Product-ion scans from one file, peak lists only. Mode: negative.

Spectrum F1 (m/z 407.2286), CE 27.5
59.0125(100)

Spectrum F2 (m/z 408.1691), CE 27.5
326.1874(8)
292.0848(5)
241.2173(5)
194.0927(8)
166.0974(10)
152.9947(8)
126.9945(100)
110.0348(4)
101.0596(11)
82.0396(3)
78.9578(7)
68.0240(45)

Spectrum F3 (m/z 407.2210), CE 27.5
407.2206(11)
333.2444(7)
240.2052(5)
239.2013(50)
171.0063(4)
152.9949(100)
110.9844(4)
96.9685(6)
78.9578(66)

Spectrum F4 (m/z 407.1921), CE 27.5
407.1922(83)
253.0925(10)
245.1389(5)
227.1284(41)
209.1178(5)
183.1384(16)
172.1053(5)
171.1018(100)
165.1276(9)
119.0339(9)
113.0232(9)
101.0232(19)
89.0231(24)
85.0282(13)
72.9918(3)
71.0126(29)
59.0125(58)

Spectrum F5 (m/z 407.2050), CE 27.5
347.1877(17)
329.1730(12)
325.2017(100)
309.2070(11)
307.1916(10)
289.1800(9)
289.1411(12)
247.1307(11)
245.1148(23)
237.1495(11)
225.1497(11)
152.9951(10)
96.9588(32)
83.0489(10)
78.9578(10)
71.0489(14)
70.0789(12)
59.0126(17)

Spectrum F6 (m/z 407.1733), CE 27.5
407.1760(7)
350.1357(8)
349.1333(100)
323.1180(24)
321.1020(84)
309.2074(36)
307.1224(12)
291.1969(9)
279.0919(13)
277.0746(7)
251.1654(7)
174.9918(24)
132.9809(8)
97.0284(12)
96.9684(11)
78.9581(9)
75.0075(40)
59.0125(27)

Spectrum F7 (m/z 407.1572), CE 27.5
325.1430(4)
305.1327(7)
304.1301(57)
268.1083(6)
256.1090(31)
244.1085(9)
226.0982(4)
215.1005(4)
214.0980(82)
191.0187(4)
188.0823(28)
170.0719(9)
145.0762(100)
85.0283(14)
82.0285(5)
75.0074(5)
71.0125(6)
59.0125(84)

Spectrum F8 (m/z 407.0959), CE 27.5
147.0652(3)
133.0495(6)
110.9841(65)
96.9684(83)
78.9578(100)

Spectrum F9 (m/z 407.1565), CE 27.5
407.1556(4)
326.1876(6)
325.1839(61)
309.2060(6)
309.1018(35)
295.0866(3)
291.1963(16)
267.0911(4)
265.0760(6)
247.2067(3)
197.1175(7)
165.1276(7)
80.9639(100)
75.0074(8)
59.0125(10)

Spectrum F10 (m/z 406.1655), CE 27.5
406.1653(66)
388.1539(12)
272.0888(64)
254.0780(58)
210.0881(27)
179.0454(27)
153.0659(7)
146.0451(12)
143.0452(100)
135.0551(9)
133.0685(18)
128.0343(85)
102.0548(6)
99.0552(24)
87.0551(7)
86.0235(14)
74.0235(29)
58.0285(16)

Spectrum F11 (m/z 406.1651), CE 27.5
406.1652(60)
388.1540(11)
277.1224(7)
272.0887(52)
254.0780(52)
210.0876(25)
179.0455(25)
167.0817(6)
153.0659(6)
146.0450(10)
143.0452(100)
135.0554(6)
133.0683(18)
128.0342(72)
99.0551(22)
86.0235(12)
74.0234(24)
58.0285(13)

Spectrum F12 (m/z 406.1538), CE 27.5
183.0964(3)
182.0927(73)
164.0819(7)
127.9978(3)
126.9945(100)
125.0220(17)
124.0141(6)
96.9589(10)
96.0190(7)
68.0241(14)

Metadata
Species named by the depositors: Cucurbita moschata
Instrument: Q Exactive
Study: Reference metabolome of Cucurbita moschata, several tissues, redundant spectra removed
